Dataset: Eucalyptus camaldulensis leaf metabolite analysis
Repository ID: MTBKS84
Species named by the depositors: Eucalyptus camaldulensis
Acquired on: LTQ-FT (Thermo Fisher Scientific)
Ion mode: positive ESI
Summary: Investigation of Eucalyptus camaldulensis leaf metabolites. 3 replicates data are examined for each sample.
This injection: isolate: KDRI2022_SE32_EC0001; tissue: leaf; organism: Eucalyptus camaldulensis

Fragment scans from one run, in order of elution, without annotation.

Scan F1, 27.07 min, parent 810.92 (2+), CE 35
mz           Int.
308.15       4
456.27       3
538.34       3
640.16       3
666.08       24
666.97       3
671.51       4
680.05       85
680.96       12
722.61       22
723.53       3
727.68       8
736.38       100
737.00       74
787.90       18
788.59       13
793.23       16
794.13       5
801.69       4
994.44       7
995.47       3
1065.52      14
1066.51      7
1164.53      29
1165.55      16
1166.47      4
1221.59      13
1222.64      6

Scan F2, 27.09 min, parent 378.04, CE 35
mz           Int.
309.99       100

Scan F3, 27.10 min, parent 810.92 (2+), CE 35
mz           Int.
308.17       4
456.21       3
538.29       3
626.34       3
666.11       31
666.94       3
671.24       3
680.03       98
681.00       11
722.36       16
723.01       14
727.70       7
736.32       100
736.96       94
788.10       38
788.98       4
793.46       18
801.68       8
994.42       8
995.39       4
1065.51      14
1066.49      7
1164.54      31
1165.56      18
1166.56      3
1221.53      12
1222.56      7
1358.58      3

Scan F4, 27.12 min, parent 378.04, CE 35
mz           Int.
309.96       100

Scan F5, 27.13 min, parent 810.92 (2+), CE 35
mz           Int.
308.29       3
439.19       3
456.27       3
538.26       2
666.10       22
666.88       3
679.84       52
680.53       37
722.38       14
723.04       11
727.65       7
728.63       3
736.38       100
737.00       75
788.14       30
792.81       6
793.60       13
801.64       5
994.50       6
995.50       4
1065.48      11
1066.56      7
1164.56      28
1165.56      17
1166.55      4
1221.53      12
1222.61      8
1358.56      2

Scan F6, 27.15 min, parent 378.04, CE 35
mz           Int.
309.98       100

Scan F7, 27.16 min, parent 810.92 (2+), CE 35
mz           Int.
308.19       4
439.24       3
456.18       3
538.29       3
666.11       20
671.58       2
679.87       54
680.50       36
722.64       20
727.39       4
728.05       7
736.39       100
736.99       64
780.23       2
788.15       29
792.79       5
793.59       13
801.71       5
994.48       6
995.45       3
1065.46      12
1066.51      6
1164.51      27
1165.59      16
1166.63      2
1221.57      12
1222.57      8
1358.63      3

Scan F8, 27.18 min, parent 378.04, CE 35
mz           Int.
309.99       100

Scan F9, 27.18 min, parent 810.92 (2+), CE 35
mz           Int.
308.25       2
665.89       9
666.50       6
671.24       2
680.05       51
681.03       4
722.62       16
727.77       5
736.56       100
737.44       6
788.07       19
793.14       7
793.96       4
994.45       4
1065.50      8
1066.47      4
1164.53      19
1165.54      10
1166.58      2
1221.54      8
1222.59      4

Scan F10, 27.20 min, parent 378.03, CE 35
mz           Int.
309.97       100

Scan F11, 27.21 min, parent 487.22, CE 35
mz           Int.
159.15       3
201.08       3
275.20       3
303.21       6
310.86       2
319.20       7
321.26       9
325.21       5
333.19       98
334.55       3
335.21       51
351.20       16
355.29       36
365.39       3
369.27       8
398.22       4
401.24       6
405.80       4
425.14       2
426.31       8
441.19       15
443.33       100
451.30       2
462.02       2
469.21       29
470.26       4
477.99       15

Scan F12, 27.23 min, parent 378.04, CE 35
mz           Int.
309.97       100

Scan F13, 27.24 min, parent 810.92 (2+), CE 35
mz           Int.
308.15       2
456.22       2
666.07       14
680.07       55
681.01       3
722.40       8
723.01       6
727.71       5
736.59       100
737.43       9
788.12       20
793.17       8
793.98       3
801.70       4
994.42       4
1065.43      8
1066.53      4
1164.52      16
1165.55      10
1221.56      8
1222.60      4

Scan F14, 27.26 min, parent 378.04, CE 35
mz           Int.
310.00       100

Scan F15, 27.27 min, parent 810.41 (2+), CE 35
mz           Int.
308.26       2
666.06       14
671.03       2
679.82       30
680.51       26
722.62       14
727.78       4
736.57       100
737.45       7
788.13       20
793.22       9
794.02       3
801.62       4
994.46       5
995.44       2
1065.45      8
1066.48      4
1164.53      17
1165.58      9
1166.71      2
1221.59      7
1222.59      4

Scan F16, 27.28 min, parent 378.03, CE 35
mz           Int.
310.00       100

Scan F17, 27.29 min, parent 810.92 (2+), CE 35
mz           Int.
308.22       4
439.24       3
456.26       4
538.27       3
665.86       14
666.53       10
679.84       53
680.51       39
722.40       15
723.13       13
727.74       9
736.38       100
737.00       77
764.04       2
788.07       29
788.90       4
793.16       13
794.11       4
801.64       6
994.50       6
995.56       2
1065.47      13
1066.50      6
1164.54      29
1165.58      16
1166.61      3
1221.56      13
1222.58      9

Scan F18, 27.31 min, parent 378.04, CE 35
mz           Int.
309.98       100

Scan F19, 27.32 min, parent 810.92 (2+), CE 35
mz           Int.
308.20       5
439.21       4
538.26       4
665.87       12
666.59       12
671.13       3
680.06       92
681.06       8
722.38       11
723.01       14
727.80       8
728.58       3
736.39       100
737.01       83
787.88       23
788.54       17
793.01       9
793.79       8
801.71       7
994.44       7
995.52       3
1065.50      14
1066.49      7
1164.53      33
1165.56      16
1166.66      4
1221.55      12
1222.58      8

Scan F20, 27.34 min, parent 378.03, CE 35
mz           Int.
309.95       100

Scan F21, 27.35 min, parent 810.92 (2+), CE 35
mz           Int.
308.23       2
665.91       11
666.59       6
679.85       34
680.55       27
722.65       16
727.77       5
736.60       100
737.44       8
788.12       19
788.97       2
792.84       3
793.59       7
801.67       2
994.45       4
1065.51      8
1066.53      5
1164.54      17
1165.64      11
1221.57      6
1222.56      5

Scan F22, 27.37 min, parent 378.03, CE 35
mz           Int.
309.99       100

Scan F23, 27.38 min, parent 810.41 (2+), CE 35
mz           Int.
308.15       5
456.31       4
538.32       3
666.10       22
671.48       3
679.87       57
680.49       40
722.64       21
723.49       3
727.64       6
728.29       4
736.39       100
737.00       74
780.28       3
788.16       30
788.91       4
793.28       14
794.10       4
801.70       5
994.50       6
995.54       3
1065.49      14
1066.54      8
1164.50      30
1165.52      18
1166.60      3
1221.55      11
1222.59      8

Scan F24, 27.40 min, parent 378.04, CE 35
mz           Int.
309.96       100

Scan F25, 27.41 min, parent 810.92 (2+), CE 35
mz           Int.
308.23       4
421.25       2
439.15       2
456.27       4
538.24       4
555.31       3
666.09       25
679.87       55
680.51       36
722.64       25
727.64       8
728.59       3
736.35       100
737.00       71
788.12       31
788.99       3
792.79       6
793.60       12
801.62       7
994.47       7
995.45       3
1065.54      15
1066.53      6
1164.54      28
1165.56      14
1166.58      3
1221.53      12
1222.53      7

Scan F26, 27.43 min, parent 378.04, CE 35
mz           Int.
309.97       100

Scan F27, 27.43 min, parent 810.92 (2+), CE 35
mz           Int.
308.13       2
666.07       13
680.04       51
681.03       4
722.64       12
727.38       2
728.10       3
736.58       100
737.45       7
787.89       10
788.64       9
792.79       3
793.63       8
801.61       4
994.44       4
1065.48      8
1066.46      3
1164.52      17
1165.53      11
1166.49      2
1221.56      7
1222.53      4

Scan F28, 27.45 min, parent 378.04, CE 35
mz           Int.
309.98       100

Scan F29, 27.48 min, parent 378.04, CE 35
mz           Int.
309.97       100

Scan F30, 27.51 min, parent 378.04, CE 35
mz           Int.
309.97       100

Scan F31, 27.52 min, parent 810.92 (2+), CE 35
mz           Int.
308.27       4
439.20       3
456.20       4
666.12       26
667.03       2
679.84       55
680.52       36
722.42       15
723.06       9
727.67       9
728.43       3
736.38       100
737.00       69
788.13       31
788.97       3
792.78       4
793.58       11
802.16       3
994.47       5
995.50       4
1065.49      14
1066.51      5
1136.53      2
1164.55      26
1165.59      16
1166.53      3
1221.59      13
1222.59      7

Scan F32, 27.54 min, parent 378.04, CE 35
mz           Int.
309.97       100

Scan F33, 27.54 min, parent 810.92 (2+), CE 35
mz           Int.
308.23       3
538.29       2
665.84       9
666.52       6
671.58       2
679.80       29
680.46       25
722.35       7
723.04       7
727.68       5
736.59       100
737.49       8
788.11       19
793.16       9
794.10       2
801.69       4
994.41       4
1065.48      7
1066.47      4
1164.52      18
1165.53      9
1221.60      8
1222.59      5

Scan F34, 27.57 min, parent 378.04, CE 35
mz           Int.
309.95       100

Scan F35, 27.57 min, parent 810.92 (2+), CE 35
mz           Int.
308.26       2
456.23       2
666.08       14
679.88       34
680.50       20
722.65       14
727.75       5
736.60       100
737.44       8
788.10       18
788.98       2
792.81       3
793.54       6
801.65       4
994.41       4
1065.47      7
1066.47      4
1164.55      16
1165.59      10
1221.59      8
1222.63      4

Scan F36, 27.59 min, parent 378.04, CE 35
mz           Int.
309.96       100

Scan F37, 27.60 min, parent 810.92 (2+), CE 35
mz           Int.
308.22       2
666.11       14
671.23       2
680.05       53
681.09       5
722.74       14
727.74       6
736.58       100
737.47       7
788.14       18
793.19       8
794.00       3
801.70       3
994.43       5
995.59       2
1065.53      8
1066.51      3
1164.54      17
1165.54      9
1166.52      2
1221.58      7
1222.61      5

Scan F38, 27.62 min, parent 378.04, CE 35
mz           Int.
309.97       100

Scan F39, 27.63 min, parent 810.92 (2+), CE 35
mz           Int.
308.17       3
666.10       13
679.83       29
680.45       26
722.61       12
727.68       5
736.59       100
737.45       7
788.09       19
793.31       7
794.11       3
802.02       2
994.48       4
995.51       2
1065.53      9
1066.51      4
1164.55      19
1165.57      11
1221.56      6
1222.59      5

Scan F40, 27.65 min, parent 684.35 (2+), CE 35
mz           Int.
315.26       21
343.19       19
355.39       34
415.09       20
431.08       20
490.33       38
503.75       22
513.67       18
514.33       56
515.15       13
518.12       51
522.28       37
537.16       21
539.30       24
544.62       14
546.75       24
594.39       22
597.58       32
598.40       26
624.23       51
636.12       30
640.37       27
651.83       20
654.61       19
666.29       100
667.32       46
668.84       19
703.42       19

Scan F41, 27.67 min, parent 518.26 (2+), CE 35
mz           Int.
153.22       8
322.33       2
335.20       2
347.23       3
348.23       3
349.18       2
355.38       6
356.26       12
365.09       15
366.25       9
371.16       2
372.25       5
428.27       5
431.10       100
444.20       4
490.67       55
500.28       7
501.23       4
550.16       3
551.01       17
703.27       66
762.01       10
762.68       7
822.03       3
822.73       10

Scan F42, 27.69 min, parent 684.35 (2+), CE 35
mz           Int.
431.31       13
472.25       16
490.10       11
496.14       10
504.43       13
509.25       11
513.21       10
514.22       17
518.21       100
521.17       24
522.41       28
523.26       20
532.53       11
539.13       20
546.20       10
551.01       12
594.41       10
597.37       20
598.37       10
624.32       63
625.22       21
626.48       19
638.44       24
647.29       23
654.30       20
666.59       22
667.23       11
703.35       15

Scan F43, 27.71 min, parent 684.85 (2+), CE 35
mz           Int.
431.10       19
490.69       13
518.10       100
518.82       3
550.33       3
550.98       6
703.30       16
762.47       3
822.48       3

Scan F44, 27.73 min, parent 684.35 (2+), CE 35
mz           Int.
305.39       7
371.29       7
391.33       9
417.21       6
419.45       15
431.07       10
431.88       12
486.41       12
490.79       26
509.47       9
513.78       11
518.22       100
522.32       36
523.29       12
527.36       7
545.28       10
594.26       13
595.17       7
598.35       11
624.29       18
626.67       12
653.78       10
654.67       11
658.32       6
665.81       18
666.43       38
667.54       12
822.84       7

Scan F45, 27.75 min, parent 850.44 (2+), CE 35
mz           Int.
428.22       8
432.39       9
460.20       8
517.99       11
575.28       8
605.96       18
628.65       9
648.70       10
670.42       12
683.45       37
684.18       13
686.26       7
689.19       15
698.09       12
719.37       16
767.59       7
774.49       7
804.06       9
806.32       19
814.63       7
818.36       9
821.44       7
828.03       8
831.26       17
832.36       100
833.18       11
840.81       9
1093.78      27

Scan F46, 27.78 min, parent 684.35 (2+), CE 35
mz           Int.
199.29       14
297.17       11
313.32       10
330.99       18
357.05       14
412.44       14
431.16       38
435.36       22
436.15       11
463.57       20
467.20       12
515.02       12
518.23       100
521.31       15
523.37       31
559.64       10
594.46       13
597.43       68
598.49       13
599.17       11
625.40       45
637.29       9
638.45       13
640.20       23
644.51       14
654.29       18
666.21       27
667.29       23

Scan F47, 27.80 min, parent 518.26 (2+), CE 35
mz           Int.
153.23       12
337.09       6
337.98       7
347.57       5
356.25       9
363.05       3
366.14       4
367.19       6
371.24       3
386.18       5
387.16       3
391.18       3
396.34       5
431.08       100
434.28       5
443.43       3
444.27       9
461.24       6
488.75       3
489.39       7
490.75       49
500.22       24
501.33       7
505.40       3
550.82       18
703.22       65
762.46       14
822.74       5

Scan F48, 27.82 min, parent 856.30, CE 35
mz           Int.
419.14       21
421.16       10
446.10       5
475.12       6
521.38       8
523.03       8
527.76       6
547.20       6
565.22       5
581.40       7
593.11       11
595.15       14
611.17       7
624.17       5
693.25       58
694.30       11
702.65       6
765.38       6
807.34       11
808.91       18
810.31       16
811.35       10
820.27       5
823.35       6
825.44       10
837.46       40
838.31       15
838.99       100

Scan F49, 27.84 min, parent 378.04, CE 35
mz           Int.
309.97       100

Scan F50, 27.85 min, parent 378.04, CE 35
mz           Int.
309.99       100

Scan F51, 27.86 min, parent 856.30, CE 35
mz           Int.
383.30       6
418.96       11
421.18       8
445.17       8
475.34       7
523.02       11
565.15       5
567.34       7
576.38       6
593.19       16
595.19       5
608.01       5
641.19       5
693.14       26
694.28       15
702.95       5
717.03       6
766.52       6
795.26       5
809.30       9
810.17       7
811.51       6
812.52       5
820.65       7
836.08       6
837.10       9
838.10       37
839.05       100
